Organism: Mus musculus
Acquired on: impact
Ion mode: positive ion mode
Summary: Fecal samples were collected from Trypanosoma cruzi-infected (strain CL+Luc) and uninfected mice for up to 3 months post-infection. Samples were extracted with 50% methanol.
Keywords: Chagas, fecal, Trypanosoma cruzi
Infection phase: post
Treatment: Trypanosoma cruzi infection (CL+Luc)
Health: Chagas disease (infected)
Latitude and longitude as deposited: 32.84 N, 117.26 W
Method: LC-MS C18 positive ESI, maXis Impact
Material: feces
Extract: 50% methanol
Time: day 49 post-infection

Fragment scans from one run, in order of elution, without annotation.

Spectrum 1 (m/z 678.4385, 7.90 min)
peak_list = [
    (117.097, 0.07),
    (131.074, 0.04),
    (157.109, 0.01),
    (175.139, 0.04),
    (233.180, 0.02),
    (389.253, 0.02),
    (642.427, 0.05),
    (642.927, 0.01),
    (676.418, 0.09),
    (678.436, 1.00)
]

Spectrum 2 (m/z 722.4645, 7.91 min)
peak_list = [
    (117.098, 0.06),
    (175.137, 0.04),
    (186.130, 0.02),
    (233.178, 0.03),
    (377.185, 0.02),
    (389.251, 0.02),
    (435.222, 0.02),
    (551.307, 0.02),
    (667.386, 0.02),
    (722.463, 1.00)
]

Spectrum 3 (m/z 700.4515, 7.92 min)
peak_list = [
    (103.044, 0.02),
    (117.098, 0.04),
    (175.138, 0.03),
    (313.199, 0.02),
    (389.253, 0.02),
    (391.196, 0.03),
    (507.279, 0.02),
    (671.445, 0.02),
    (681.405, 0.02),
    (700.450, 1.00)
]

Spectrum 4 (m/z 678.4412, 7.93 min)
peak_list = [
    (117.097, 0.04),
    (157.109, 0.03),
    (157.126, 0.01),
    (175.139, 0.04),
    (186.128, 0.01),
    (233.179, 0.02),
    (389.254, 0.01),
    (405.215, 0.01),
    (676.412, 0.02),
    (678.438, 1.00)
]

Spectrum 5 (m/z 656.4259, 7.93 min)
peak_list = [
    (117.097, 0.05),
    (175.138, 0.03),
    (233.179, 0.02),
    (389.256, 0.01),
    (620.415, 0.02),
    (620.914, 0.01),
    (627.420, 0.01),
    (627.925, 0.02),
    (651.388, 0.01),
    (656.424, 1.00)
]

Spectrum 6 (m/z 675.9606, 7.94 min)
peak_list = [
    (103.045, 0.32),
    (117.098, 1.00),
    (157.129, 0.32),
    (175.137, 0.99),
    (233.176, 0.30),
    (347.171, 0.38),
    (389.249, 0.39),
    (405.215, 0.32),
    (637.387, 0.45),
    (649.438, 0.76)
]

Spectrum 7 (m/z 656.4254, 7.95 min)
peak_list = [
    (103.046, 0.02),
    (117.098, 0.05),
    (175.139, 0.03),
    (313.204, 0.01),
    (389.255, 0.02),
    (419.227, 0.02),
    (535.312, 0.02),
    (593.355, 0.02),
    (627.423, 0.02),
    (656.425, 1.00)
]

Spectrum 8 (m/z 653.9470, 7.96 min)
peak_list = [
    (103.045, 0.37),
    (117.096, 0.96),
    (157.128, 0.31),
    (175.138, 1.00),
    (233.179, 0.36),
    (361.186, 0.48),
    (419.227, 0.32),
    (477.269, 0.36),
    (593.356, 0.43),
    (627.418, 0.33)
]

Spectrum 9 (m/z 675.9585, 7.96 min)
peak_list = [
    (103.044, 0.33),
    (117.097, 1.00),
    (157.128, 0.43),
    (175.137, 0.69),
    (186.130, 0.33),
    (233.179, 0.53),
    (347.172, 0.30),
    (405.212, 0.29),
    (521.292, 0.34),
    (637.376, 0.29)
]

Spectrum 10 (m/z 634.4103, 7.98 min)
peak_list = [
    (103.045, 0.02),
    (115.082, 0.02),
    (117.098, 0.04),
    (157.129, 0.02),
    (175.137, 0.03),
    (375.202, 0.02),
    (491.284, 0.02),
    (549.331, 0.02),
    (605.412, 0.02),
    (634.411, 1.00)
]

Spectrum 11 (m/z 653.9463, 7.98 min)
peak_list = [
    (103.046, 0.46),
    (117.097, 1.00),
    (175.138, 0.77),
    (233.178, 0.43),
    (361.189, 0.50),
    (389.250, 0.32),
    (477.267, 0.38),
    (535.313, 0.50),
    (593.347, 0.35),
    (651.396, 0.64)
]

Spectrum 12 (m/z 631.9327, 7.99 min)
peak_list = [
    (103.044, 0.56),
    (117.097, 1.00),
    (157.108, 0.43),
    (175.138, 0.54),
    (233.180, 0.37),
    (375.200, 0.42),
    (433.245, 0.46),
    (491.283, 0.56),
    (549.329, 0.44),
    (605.409, 0.40)
]

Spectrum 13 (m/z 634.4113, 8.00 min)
peak_list = [
    (103.046, 0.02),
    (117.097, 0.04),
    (157.127, 0.02),
    (175.138, 0.03),
    (375.200, 0.02),
    (433.242, 0.02),
    (491.281, 0.03),
    (605.413, 0.03),
    (607.368, 0.02),
    (634.411, 1.00)
]

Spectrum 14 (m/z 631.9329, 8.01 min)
peak_list = [
    (103.044, 0.65),
    (117.097, 0.92),
    (175.137, 1.00),
    (233.179, 0.56),
    (375.201, 0.78),
    (433.242, 0.54),
    (447.295, 0.47),
    (491.285, 0.44),
    (605.406, 0.87),
    (605.908, 0.47)
]

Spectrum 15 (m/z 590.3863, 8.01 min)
peak_list = [
    (131.075, 0.07),
    (175.137, 0.04),
    (327.186, 0.03),
    (532.687, 0.06),
    (533.017, 0.04),
    (554.375, 0.31),
    (554.875, 0.23),
    (555.382, 0.12),
    (587.407, 0.04),
    (590.385, 1.00)
]

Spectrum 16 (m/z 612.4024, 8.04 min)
peak_list = [
    (117.063, 0.03),
    (117.095, 0.02),
    (131.075, 0.03),
    (175.137, 0.02),
    (389.252, 0.03),
    (552.029, 0.02),
    (583.394, 0.03),
    (583.893, 0.02),
    (584.396, 0.02),
    (612.397, 1.00)
]

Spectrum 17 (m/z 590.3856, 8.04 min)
peak_list = [
    (103.083, 0.05),
    (117.097, 0.07),
    (131.076, 0.11),
    (175.140, 0.07),
    (447.293, 0.06),
    (554.374, 0.49),
    (554.873, 0.34),
    (555.378, 0.14),
    (587.394, 0.07),
    (590.385, 1.00)
]

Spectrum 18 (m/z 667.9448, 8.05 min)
peak_list = [
    (117.098, 0.38),
    (131.076, 1.00),
    (175.139, 0.33),
    (634.417, 0.88),
    (634.913, 0.92),
    (635.412, 0.39),
    (664.414, 0.70),
    (664.934, 0.42),
    (665.446, 0.30),
    (665.495, 0.43)
]

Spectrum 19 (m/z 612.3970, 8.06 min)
peak_list = [
    (117.060, 0.02),
    (117.098, 0.03),
    (175.140, 0.04),
    (447.258, 0.02),
    (505.299, 0.02),
    (563.340, 0.02),
    (583.398, 0.03),
    (583.896, 0.04),
    (584.396, 0.02),
    (612.397, 1.00)
]

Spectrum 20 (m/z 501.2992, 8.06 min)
peak_list = [
    (197.086, 0.05),
    (453.261, 0.03),
    (498.361, 0.03),
    (499.299, 0.03),
    (499.373, 0.25),
    (501.299, 1.00)
]

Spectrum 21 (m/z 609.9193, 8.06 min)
peak_list = [
    (117.097, 1.00),
    (175.139, 0.54),
    (233.182, 0.38),
    (313.204, 0.30),
    (447.264, 0.51),
    (583.399, 0.93),
    (583.895, 0.55),
    (606.404, 0.44),
    (607.058, 0.50),
    (607.396, 0.45)
]

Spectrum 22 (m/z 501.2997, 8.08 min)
peak_list = [
    (197.085, 0.04),
    (453.270, 0.03),
    (498.361, 0.05),
    (499.343, 1.00),
    (501.300, 0.96)
]

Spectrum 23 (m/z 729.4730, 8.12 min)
peak_list = [
    (99.087, 0.02),
    (103.046, 0.02),
    (117.097, 0.07),
    (157.108, 0.03),
    (175.138, 0.05),
    (186.130, 0.03),
    (233.180, 0.03),
    (623.361, 0.03),
    (681.407, 0.03),
    (729.472, 1.00)
]

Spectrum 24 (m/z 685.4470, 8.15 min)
peak_list = [
    (117.097, 0.04),
    (175.138, 0.04),
    (186.129, 0.02),
    (233.178, 0.02),
    (389.256, 0.02),
    (419.227, 0.02),
    (535.316, 0.02),
    (593.355, 0.02),
    (651.393, 0.03),
    (685.445, 1.00)
]

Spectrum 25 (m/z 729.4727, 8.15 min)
peak_list = [
    (117.097, 0.06),
    (131.076, 0.03),
    (175.138, 0.06),
    (186.131, 0.03),
    (233.179, 0.03),
    (507.278, 0.03),
    (565.328, 0.04),
    (623.367, 0.03),
    (681.406, 0.03),
    (729.472, 1.00)
]

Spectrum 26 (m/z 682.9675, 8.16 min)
peak_list = [
    (103.046, 0.43),
    (117.097, 1.00),
    (157.111, 0.29),
    (175.138, 0.69),
    (233.178, 0.49),
    (535.309, 0.39),
    (593.353, 0.35),
    (651.395, 0.34),
    (656.443, 0.29),
    (679.447, 0.34)
]

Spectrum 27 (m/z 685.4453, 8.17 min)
peak_list = [
    (117.097, 0.05),
    (175.139, 0.03),
    (233.178, 0.02),
    (361.189, 0.02),
    (389.252, 0.02),
    (419.225, 0.02),
    (477.271, 0.02),
    (593.348, 0.02),
    (651.394, 0.02),
    (685.445, 1.00)
]

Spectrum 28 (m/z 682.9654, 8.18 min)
peak_list = [
    (99.085, 0.34),
    (103.046, 0.40),
    (117.097, 1.00),
    (157.129, 0.35),
    (175.137, 0.70),
    (233.179, 0.62),
    (419.228, 0.35),
    (477.269, 0.39),
    (651.394, 0.39),
    (679.456, 0.41)
]

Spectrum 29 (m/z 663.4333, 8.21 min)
peak_list = [
    (117.097, 0.05),
    (175.139, 0.04),
    (233.178, 0.02),
    (375.203, 0.02),
    (433.242, 0.03),
    (491.282, 0.03),
    (607.368, 0.03),
    (634.434, 0.02),
    (661.450, 0.02),
    (663.432, 1.00)
]

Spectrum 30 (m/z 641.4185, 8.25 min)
peak_list = [
    (117.096, 0.04),
    (175.138, 0.03),
    (233.180, 0.02),
    (313.200, 0.02),
    (389.221, 0.03),
    (447.258, 0.02),
    (581.383, 0.02),
    (612.414, 0.05),
    (612.921, 0.04),
    (641.418, 1.00)
]

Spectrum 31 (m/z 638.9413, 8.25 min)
peak_list = [
    (117.097, 1.00),
    (157.127, 0.60),
    (175.138, 0.92),
    (233.180, 0.62),
    (389.218, 0.57),
    (389.249, 0.45),
    (581.387, 0.59),
    (612.410, 0.48),
    (612.912, 0.48),
    (635.414, 0.66)
]

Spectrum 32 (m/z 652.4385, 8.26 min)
peak_list = [
    (103.044, 0.33),
    (117.096, 0.56),
    (175.139, 0.33),
    (337.275, 1.00),
    (433.244, 0.41),
    (648.903, 0.37),
    (649.415, 0.97),
    (649.914, 0.47),
    (650.074, 0.54),
    (650.416, 0.63)
]

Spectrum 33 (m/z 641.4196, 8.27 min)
peak_list = [
    (117.098, 0.06),
    (157.111, 0.02),
    (175.139, 0.04),
    (389.228, 0.03),
    (505.298, 0.03),
    (563.342, 0.02),
    (612.420, 0.05),
    (612.922, 0.06),
    (613.418, 0.02),
    (641.418, 1.00)
]

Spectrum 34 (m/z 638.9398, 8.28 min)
peak_list = [
    (117.061, 0.52),
    (117.097, 0.93),
    (175.139, 0.59),
    (331.213, 0.40),
    (389.254, 0.36),
    (505.298, 0.43),
    (612.413, 1.00),
    (612.914, 0.58),
    (635.406, 0.48),
    (635.732, 0.38)
]

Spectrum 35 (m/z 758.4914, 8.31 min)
peak_list = [
    (117.097, 0.05),
    (157.110, 0.04),
    (175.138, 0.06),
    (186.129, 0.04),
    (233.179, 0.03),
    (447.298, 0.03),
    (565.318, 0.02),
    (681.407, 0.03),
    (739.452, 0.03),
    (758.493, 1.00)
]

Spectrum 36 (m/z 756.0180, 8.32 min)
peak_list = [
    (117.098, 0.75),
    (157.129, 0.31),
    (175.138, 1.00),
    (186.129, 0.26),
    (233.180, 0.32),
    (389.250, 0.34),
    (681.402, 0.30),
    (739.443, 0.28),
    (752.510, 0.64),
    (753.003, 0.28)
]

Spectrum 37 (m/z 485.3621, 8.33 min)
peak_list = [
    (483.382, 0.11),
    (485.362, 1.00)
]

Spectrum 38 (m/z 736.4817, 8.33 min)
peak_list = [
    (117.097, 0.05),
    (157.109, 0.04),
    (175.139, 0.05),
    (186.130, 0.02),
    (233.179, 0.02),
    (447.297, 0.03),
    (579.332, 0.02),
    (637.378, 0.02),
    (695.423, 0.02),
    (736.479, 1.00)
]

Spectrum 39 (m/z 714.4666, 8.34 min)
peak_list = [
    (117.098, 0.05),
    (175.137, 0.04),
    (186.128, 0.03),
    (233.180, 0.02),
    (389.253, 0.02),
    (419.232, 0.02),
    (447.296, 0.02),
    (477.275, 0.02),
    (593.354, 0.03),
    (714.466, 1.00)
]

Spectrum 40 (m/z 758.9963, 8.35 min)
peak_list = [
    (117.098, 0.08),
    (175.139, 0.08),
    (186.130, 0.04),
    (233.180, 0.03),
    (389.254, 0.04),
    (391.197, 0.03),
    (447.297, 0.04),
    (681.406, 0.03),
    (739.449, 0.03),
    (758.995, 1.00)
]

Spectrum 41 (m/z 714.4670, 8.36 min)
peak_list = [
    (103.045, 0.02),
    (117.098, 0.05),
    (175.138, 0.04),
    (233.179, 0.02),
    (389.255, 0.03),
    (419.227, 0.03),
    (535.309, 0.03),
    (593.352, 0.02),
    (709.435, 0.03),
    (714.466, 1.00)
]

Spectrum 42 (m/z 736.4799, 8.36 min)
peak_list = [
    (103.046, 0.03),
    (117.097, 0.06),
    (157.109, 0.03),
    (175.138, 0.03),
    (233.180, 0.03),
    (347.171, 0.02),
    (389.253, 0.02),
    (579.334, 0.03),
    (637.383, 0.03),
    (736.478, 1.00)
]

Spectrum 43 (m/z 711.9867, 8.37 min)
peak_list = [
    (103.045, 0.56),
    (117.096, 1.00),
    (157.129, 0.49),
    (175.137, 0.80),
    (233.179, 0.66),
    (477.276, 0.47),
    (593.347, 0.65),
    (651.392, 0.76),
    (708.477, 0.48),
    (709.434, 0.49)
]

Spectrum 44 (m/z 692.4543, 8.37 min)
peak_list = [
    (117.097, 0.05),
    (175.138, 0.04),
    (313.200, 0.02),
    (375.197, 0.02),
    (433.246, 0.02),
    (491.282, 0.03),
    (549.323, 0.02),
    (607.369, 0.02),
    (665.405, 0.03),
    (692.453, 1.00)
]

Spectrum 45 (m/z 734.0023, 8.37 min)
peak_list = [
    (117.097, 0.96),
    (157.127, 0.46),
    (175.137, 0.59),
    (186.128, 0.40),
    (233.182, 0.40),
    (389.256, 0.42),
    (405.210, 0.40),
    (729.987, 0.38),
    (730.489, 1.00),
    (730.990, 0.43)
]

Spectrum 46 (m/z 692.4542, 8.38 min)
peak_list = [
    (117.097, 0.05),
    (175.138, 0.03),
    (375.202, 0.03),
    (389.256, 0.03),
    (433.242, 0.02),
    (491.282, 0.02),
    (607.370, 0.03),
    (663.449, 0.02),
    (665.414, 0.03),
    (692.454, 1.00)
]

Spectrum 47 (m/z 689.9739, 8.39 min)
peak_list = [
    (117.097, 1.00),
    (175.137, 0.71),
    (233.178, 0.49),
    (313.201, 0.29),
    (375.203, 0.30),
    (389.250, 0.38),
    (433.243, 0.40),
    (447.293, 0.33),
    (549.327, 0.36),
    (663.454, 0.30)
]

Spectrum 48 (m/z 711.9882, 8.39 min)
peak_list = [
    (117.097, 1.00),
    (157.126, 0.46),
    (175.138, 0.95),
    (233.179, 0.60),
    (389.250, 0.46),
    (477.270, 0.54),
    (708.477, 0.74),
    (708.794, 0.64),
    (709.124, 0.75),
    (709.456, 0.90)
]

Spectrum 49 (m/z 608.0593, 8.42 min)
peak_list = [
    (135.123, 0.11),
    (149.138, 0.17),
    (163.153, 0.11),
    (189.168, 0.16),
    (203.185, 0.16),
    (243.214, 0.11),
    (257.229, 0.13),
    (285.261, 0.13),
    (369.355, 1.00),
    (370.357, 0.29)
]

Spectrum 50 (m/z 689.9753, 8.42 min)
peak_list = [
    (103.047, 0.42),
    (117.097, 0.90),
    (175.139, 1.00),
    (186.130, 0.45),
    (389.254, 0.49),
    (433.249, 0.45),
    (447.295, 0.46),
    (549.331, 0.40),
    (665.412, 0.39),
    (686.479, 0.54)
]

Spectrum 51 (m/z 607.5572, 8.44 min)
peak_list = [
    (149.138, 0.14),
    (163.154, 0.11),
    (189.169, 0.13),
    (203.185, 0.12),
    (205.200, 0.11),
    (257.230, 0.13),
    (285.261, 0.17),
    (369.355, 1.00),
    (370.359, 0.30),
    (606.055, 0.10)
]

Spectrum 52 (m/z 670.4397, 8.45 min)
peak_list = [
    (117.098, 0.08),
    (175.138, 0.04),
    (389.220, 0.03),
    (389.253, 0.03),
    (505.300, 0.03),
    (621.391, 0.03),
    (641.436, 0.04),
    (641.940, 0.03),
    (642.440, 0.03),
    (670.440, 1.00)
]

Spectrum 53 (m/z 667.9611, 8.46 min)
peak_list = [
    (117.097, 0.56),
    (157.129, 0.32),
    (175.137, 0.43),
    (233.178, 0.29),
    (563.342, 0.30),
    (641.936, 0.37),
    (664.766, 0.75),
    (665.097, 1.00),
    (665.434, 0.65),
    (665.762, 0.33)
]

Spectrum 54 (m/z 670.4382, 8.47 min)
peak_list = [
    (117.097, 0.07),
    (175.139, 0.04),
    (389.221, 0.02),
    (389.253, 0.03),
    (447.257, 0.04),
    (447.288, 0.03),
    (505.295, 0.03),
    (621.383, 0.02),
    (641.437, 0.05),
    (670.440, 1.00)
]

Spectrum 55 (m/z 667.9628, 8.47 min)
peak_list = [
    (117.097, 0.33),
    (175.139, 0.35),
    (447.264, 0.16),
    (447.289, 0.21),
    (621.386, 0.17),
    (641.440, 0.25),
    (664.763, 0.66),
    (665.098, 1.00),
    (665.433, 0.43),
    (665.773, 0.24)
]

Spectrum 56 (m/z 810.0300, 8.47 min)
peak_list = [
    (117.097, 0.09),
    (175.139, 0.07),
    (186.129, 0.06),
    (233.179, 0.05),
    (369.353, 0.12),
    (389.257, 0.05),
    (447.296, 0.04),
    (667.387, 0.03),
    (783.473, 0.04),
    (810.028, 1.00)
]

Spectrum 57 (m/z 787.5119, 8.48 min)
peak_list = [
    (117.097, 0.08),
    (157.108, 0.04),
    (157.127, 0.03),
    (175.138, 0.06),
    (186.128, 0.05),
    (233.179, 0.03),
    (389.252, 0.04),
    (447.293, 0.04),
    (565.321, 0.03),
    (787.513, 1.00)
]

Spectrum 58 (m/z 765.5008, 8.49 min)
peak_list = [
    (87.051, 0.04),
    (99.088, 0.03),
    (115.081, 0.03),
    (117.097, 0.10),
    (157.109, 0.04),
    (175.137, 0.08),
    (186.130, 0.04),
    (389.257, 0.04),
    (447.299, 0.03),
    (765.500, 1.00)
]

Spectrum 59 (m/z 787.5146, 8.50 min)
peak_list = [
    (117.098, 0.07),
    (175.138, 0.06),
    (186.130, 0.05),
    (233.179, 0.04),
    (389.253, 0.03),
    (447.294, 0.03),
    (623.365, 0.03),
    (681.401, 0.03),
    (739.449, 0.04),
    (787.512, 1.00)
]

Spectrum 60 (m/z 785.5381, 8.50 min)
peak_list = [
    (117.097, 1.00),
    (157.128, 0.45),
    (175.138, 0.85),
    (186.129, 0.28),
    (233.179, 0.41),
    (391.196, 0.27),
    (447.293, 0.33),
    (565.321, 0.26),
    (623.363, 0.30),
    (681.407, 0.39)
]

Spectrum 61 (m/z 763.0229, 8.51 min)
peak_list = [
    (103.046, 0.25),
    (117.096, 1.00),
    (157.128, 0.40),
    (175.138, 0.65),
    (233.179, 0.34),
    (389.253, 0.29),
    (447.294, 0.29),
    (579.341, 0.26),
    (695.423, 0.37),
    (753.465, 0.37)
]

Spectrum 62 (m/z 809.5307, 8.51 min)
peak_list = [
    (99.087, 0.04),
    (117.097, 0.11),
    (157.128, 0.05),
    (175.138, 0.12),
    (369.357, 0.08),
    (389.255, 0.04),
    (435.223, 0.03),
    (447.298, 0.05),
    (783.476, 0.05),
    (809.526, 1.00)
]

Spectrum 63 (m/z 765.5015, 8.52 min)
peak_list = [
    (117.097, 0.06),
    (157.127, 0.03),
    (175.138, 0.05),
    (233.178, 0.03),
    (389.252, 0.03),
    (447.292, 0.03),
    (505.336, 0.03),
    (579.341, 0.03),
    (753.462, 0.03),
    (765.499, 1.00)
]

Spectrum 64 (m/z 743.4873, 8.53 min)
peak_list = [
    (117.097, 0.07),
    (157.110, 0.03),
    (175.138, 0.05),
    (186.129, 0.03),
    (361.187, 0.03),
    (389.253, 0.03),
    (447.296, 0.03),
    (651.393, 0.03),
    (709.433, 0.03),
    (743.487, 1.00)
]

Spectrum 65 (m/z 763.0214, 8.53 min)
peak_list = [
    (117.097, 1.00),
    (157.128, 0.45),
    (175.139, 0.73),
    (186.129, 0.49),
    (233.179, 0.51),
    (389.252, 0.44),
    (447.297, 0.40),
    (521.297, 0.35),
    (637.376, 0.38),
    (759.512, 0.59)
]

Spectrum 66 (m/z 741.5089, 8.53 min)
peak_list = [
    (115.082, 0.37),
    (117.098, 1.00),
    (157.127, 0.43),
    (175.138, 0.56),
    (233.178, 0.55),
    (389.253, 0.49),
    (419.227, 0.38),
    (447.294, 0.38),
    (505.337, 0.39),
    (709.443, 0.40)
]

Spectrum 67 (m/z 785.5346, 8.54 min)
peak_list = [
    (99.087, 0.28),
    (117.097, 1.00),
    (157.109, 0.21),
    (175.137, 0.41),
    (233.179, 0.46),
    (389.257, 0.31),
    (391.198, 0.23),
    (781.526, 0.31),
    (782.032, 0.49),
    (782.537, 0.22)
]

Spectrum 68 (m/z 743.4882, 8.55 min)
peak_list = [
    (117.097, 0.08),
    (157.126, 0.03),
    (175.138, 0.05),
    (186.130, 0.03),
    (233.179, 0.03),
    (389.256, 0.04),
    (419.229, 0.03),
    (447.295, 0.04),
    (709.435, 0.04),
    (743.488, 1.00)
]

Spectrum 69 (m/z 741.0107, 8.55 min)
peak_list = [
    (103.046, 0.30),
    (117.097, 1.00),
    (175.139, 0.70),
    (186.130, 0.47),
    (389.254, 0.34),
    (419.229, 0.32),
    (447.296, 0.33),
    (505.339, 0.30),
    (593.353, 0.30),
    (709.432, 0.33)
]

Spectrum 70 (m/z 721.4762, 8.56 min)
peak_list = [
    (117.097, 0.07),
    (157.111, 0.04),
    (157.125, 0.03),
    (175.138, 0.06),
    (389.251, 0.03),
    (433.243, 0.03),
    (447.294, 0.03),
    (491.284, 0.03),
    (665.411, 0.03),
    (721.474, 1.00)
]

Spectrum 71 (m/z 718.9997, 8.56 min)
peak_list = [
    (117.097, 1.00),
    (157.109, 0.33),
    (157.127, 0.31),
    (175.137, 0.68),
    (233.181, 0.42),
    (375.201, 0.49),
    (433.244, 0.35),
    (447.295, 0.38),
    (491.285, 0.36),
    (715.473, 0.31)
]

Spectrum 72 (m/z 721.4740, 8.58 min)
peak_list = [
    (103.045, 0.03),
    (117.098, 0.05),
    (157.110, 0.03),
    (175.139, 0.04),
    (375.201, 0.03),
    (389.253, 0.04),
    (447.298, 0.03),
    (505.338, 0.03),
    (607.364, 0.03),
    (721.474, 1.00)
]

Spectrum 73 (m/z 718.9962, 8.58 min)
peak_list = [
    (103.045, 0.45),
    (117.098, 0.95),
    (157.109, 0.50),
    (175.137, 1.00),
    (233.177, 0.53),
    (389.252, 0.42),
    (433.248, 0.54),
    (447.294, 0.65),
    (665.415, 0.59),
    (715.484, 0.42)
]

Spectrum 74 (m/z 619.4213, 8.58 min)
peak_list = [
    (117.097, 1.00),
    (133.093, 0.46),
    (175.138, 0.45),
    (233.181, 0.36),
    (389.253, 0.36),
    (447.292, 0.46),
    (505.338, 0.32),
    (513.316, 0.45),
    (563.378, 0.32),
    (616.396, 0.33)
]

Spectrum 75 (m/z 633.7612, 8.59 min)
peak_list = [
    (117.097, 1.00),
    (133.092, 0.33),
    (175.136, 0.67),
    (331.208, 0.35),
    (371.241, 0.50),
    (389.253, 0.55),
    (447.297, 0.73),
    (505.337, 0.80),
    (563.375, 0.33),
    (621.420, 0.45)
]

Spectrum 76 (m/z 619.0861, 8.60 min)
peak_list = [
    (117.097, 1.00),
    (133.094, 0.42),
    (175.136, 0.39),
    (313.203, 0.38),
    (389.254, 0.47),
    (429.282, 0.26),
    (447.287, 0.35),
    (505.336, 0.35),
    (563.373, 0.29),
    (597.344, 0.25)
]

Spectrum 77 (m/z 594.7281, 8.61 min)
peak_list = [
    (103.044, 0.17),
    (117.097, 0.24),
    (175.135, 0.16),
    (389.252, 0.20),
    (447.298, 0.19),
    (523.279, 0.15),
    (591.388, 0.83),
    (591.721, 1.00),
    (592.056, 0.55),
    (592.385, 0.20)
]

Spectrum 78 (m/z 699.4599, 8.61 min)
peak_list = [
    (117.097, 0.09),
    (133.095, 0.03),
    (175.138, 0.05),
    (389.225, 0.04),
    (389.252, 0.04),
    (563.350, 0.03),
    (639.428, 0.03),
    (670.451, 0.03),
    (679.422, 0.04),
    (699.461, 1.00)
]

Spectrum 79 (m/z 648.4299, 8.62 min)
peak_list = [
    (117.096, 0.13),
    (175.139, 0.10),
    (447.296, 0.08),
    (612.417, 0.30),
    (612.922, 0.08),
    (613.429, 0.08),
    (645.076, 0.12),
    (645.410, 0.19),
    (645.752, 0.10),
    (648.425, 1.00)
]

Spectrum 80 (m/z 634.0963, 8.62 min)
peak_list = [
    (99.087, 0.36),
    (117.097, 1.00),
    (175.137, 0.63),
    (389.257, 0.69),
    (447.298, 0.84),
    (505.338, 0.68),
    (563.377, 0.43),
    (621.419, 0.37),
    (630.741, 0.39),
    (631.397, 0.34)
]

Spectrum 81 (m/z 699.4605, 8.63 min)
peak_list = [
    (99.087, 0.02),
    (117.096, 0.06),
    (175.137, 0.03),
    (389.217, 0.02),
    (389.252, 0.04),
    (447.291, 0.03),
    (505.301, 0.03),
    (621.385, 0.02),
    (670.962, 0.03),
    (699.461, 1.00)
]

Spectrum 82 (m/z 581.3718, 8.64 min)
peak_list = [
    (117.097, 0.11),
    (175.138, 0.09),
    (331.214, 0.08),
    (363.168, 0.11),
    (371.246, 0.07),
    (389.254, 0.15),
    (421.210, 0.08),
    (447.294, 0.15),
    (505.327, 0.10),
    (581.368, 1.00)
]

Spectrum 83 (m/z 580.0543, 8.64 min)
peak_list = [
    (117.097, 0.30),
    (313.201, 0.15),
    (389.252, 0.31),
    (421.205, 0.17),
    (447.295, 0.32),
    (505.335, 0.23),
    (576.708, 0.90),
    (577.047, 1.00),
    (577.372, 0.53),
    (577.709, 0.29)
]

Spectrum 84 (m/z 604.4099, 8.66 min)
peak_list = [
    (89.066, 0.45),
    (115.082, 0.46),
    (117.097, 0.85),
    (175.139, 0.54),
    (389.253, 1.00),
    (447.296, 0.74),
    (462.284, 0.42),
    (505.335, 0.55),
    (553.322, 0.42),
    (563.375, 0.43)
]

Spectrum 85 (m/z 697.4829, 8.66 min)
peak_list = [
    (117.058, 0.29),
    (117.098, 1.00),
    (175.138, 0.50),
    (233.180, 0.36),
    (389.252, 0.37),
    (447.294, 0.45),
    (505.299, 0.36),
    (621.383, 0.29),
    (670.459, 0.34),
    (670.964, 0.34)
]

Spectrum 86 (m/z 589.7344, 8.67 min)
peak_list = [
    (117.098, 1.00),
    (133.092, 0.47),
    (175.137, 0.83),
    (177.119, 0.46),
    (313.201, 0.52),
    (389.251, 0.96),
    (393.207, 0.34),
    (447.294, 0.80),
    (505.340, 0.73),
    (567.338, 0.53)
]

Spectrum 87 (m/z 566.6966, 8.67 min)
peak_list = [
    (115.081, 0.14),
    (117.097, 0.24),
    (175.139, 0.12),
    (313.202, 0.13),
    (377.187, 0.11),
    (389.255, 0.15),
    (447.287, 0.16),
    (505.336, 0.12),
    (563.379, 0.09),
    (566.697, 1.00)
]

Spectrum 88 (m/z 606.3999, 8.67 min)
peak_list = [
    (117.097, 0.09),
    (175.140, 0.09),
    (313.197, 0.09),
    (389.251, 0.08),
    (433.267, 0.08),
    (447.295, 0.10),
    (563.375, 0.08),
    (603.406, 0.10),
    (604.368, 0.08),
    (606.398, 1.00)
]

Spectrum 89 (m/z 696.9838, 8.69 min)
peak_list = [
    (117.097, 1.00),
    (157.128, 0.34),
    (175.139, 0.60),
    (389.252, 0.36),
    (447.261, 0.54),
    (505.304, 0.38),
    (639.424, 0.35),
    (679.439, 0.35),
    (693.481, 0.97),
    (693.978, 0.50)
]

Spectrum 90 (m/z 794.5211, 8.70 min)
peak_list = [
    (103.046, 0.04),
    (117.097, 0.06),
    (175.138, 0.07),
    (186.129, 0.04),
    (389.252, 0.03),
    (447.292, 0.04),
    (505.340, 0.03),
    (695.417, 0.04),
    (753.463, 0.03),
    (794.521, 1.00)
]

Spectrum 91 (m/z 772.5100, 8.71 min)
peak_list = [
    (117.097, 0.07),
    (157.128, 0.03),
    (175.138, 0.05),
    (233.178, 0.03),
    (389.254, 0.03),
    (447.294, 0.04),
    (593.355, 0.03),
    (651.395, 0.03),
    (767.479, 0.03),
    (772.508, 1.00)
]

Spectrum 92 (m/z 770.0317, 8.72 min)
peak_list = [
    (103.045, 0.45),
    (115.081, 0.49),
    (117.097, 0.99),
    (157.127, 0.86),
    (175.138, 1.00),
    (186.129, 0.61),
    (233.180, 0.68),
    (389.256, 0.49),
    (447.297, 0.51),
    (651.398, 0.43)
]

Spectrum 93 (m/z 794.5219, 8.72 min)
peak_list = [
    (117.097, 0.09),
    (157.111, 0.04),
    (175.137, 0.07),
    (186.130, 0.03),
    (233.179, 0.03),
    (389.252, 0.05),
    (447.297, 0.04),
    (505.337, 0.04),
    (695.417, 0.03),
    (794.521, 1.00)
]

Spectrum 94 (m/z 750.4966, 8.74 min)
peak_list = [
    (117.097, 0.08),
    (157.128, 0.04),
    (175.138, 0.06),
    (186.130, 0.03),
    (723.449, 0.04),
    (747.486, 0.09),
    (747.820, 0.14),
    (748.153, 0.08),
    (748.490, 0.04),
    (750.494, 1.00)
]

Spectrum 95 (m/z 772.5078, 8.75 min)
peak_list = [
    (99.086, 0.04),
    (117.097, 0.08),
    (157.110, 0.04),
    (175.138, 0.06),
    (186.131, 0.03),
    (233.178, 0.05),
    (389.252, 0.06),
    (447.296, 0.03),
    (651.391, 0.04),
    (772.508, 1.00)
]

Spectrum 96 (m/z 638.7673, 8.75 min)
peak_list = [
    (117.097, 1.00),
    (133.091, 0.51),
    (175.138, 0.62),
    (177.117, 0.53),
    (233.182, 0.47),
    (389.250, 0.69),
    (447.293, 0.64),
    (505.338, 0.45),
    (635.412, 0.47),
    (635.745, 0.46)
]

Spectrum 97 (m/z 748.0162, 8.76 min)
peak_list = [
    (117.098, 0.80),
    (175.138, 0.85),
    (233.180, 0.46),
    (389.257, 0.60),
    (447.296, 0.47),
    (549.330, 0.38),
    (744.848, 1.00),
    (745.180, 0.99),
    (745.510, 0.86),
    (745.848, 0.45)
]

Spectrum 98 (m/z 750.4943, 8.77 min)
peak_list = [
    (117.098, 0.07),
    (175.138, 0.06),
    (389.252, 0.05),
    (447.294, 0.04),
    (491.283, 0.04),
    (747.485, 0.10),
    (747.817, 0.10),
    (748.152, 0.08),
    (748.491, 0.05),
    (750.494, 1.00)
]

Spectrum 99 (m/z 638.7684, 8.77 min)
peak_list = [
    (117.097, 1.00),
    (133.092, 0.64),
    (175.139, 0.91),
    (177.118, 0.42),
    (371.243, 0.48),
    (389.251, 0.97),
    (447.296, 0.79),
    (505.339, 0.58),
    (563.373, 0.56),
    (635.747, 0.44)
]

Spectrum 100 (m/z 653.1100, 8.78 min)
peak_list = [
    (99.088, 0.44),
    (117.097, 1.00),
    (133.092, 0.72),
    (175.137, 0.54),
    (389.254, 0.78),
    (447.295, 0.87),
    (505.335, 0.63),
    (563.379, 0.45),
    (649.742, 0.39),
    (650.080, 0.45)
]
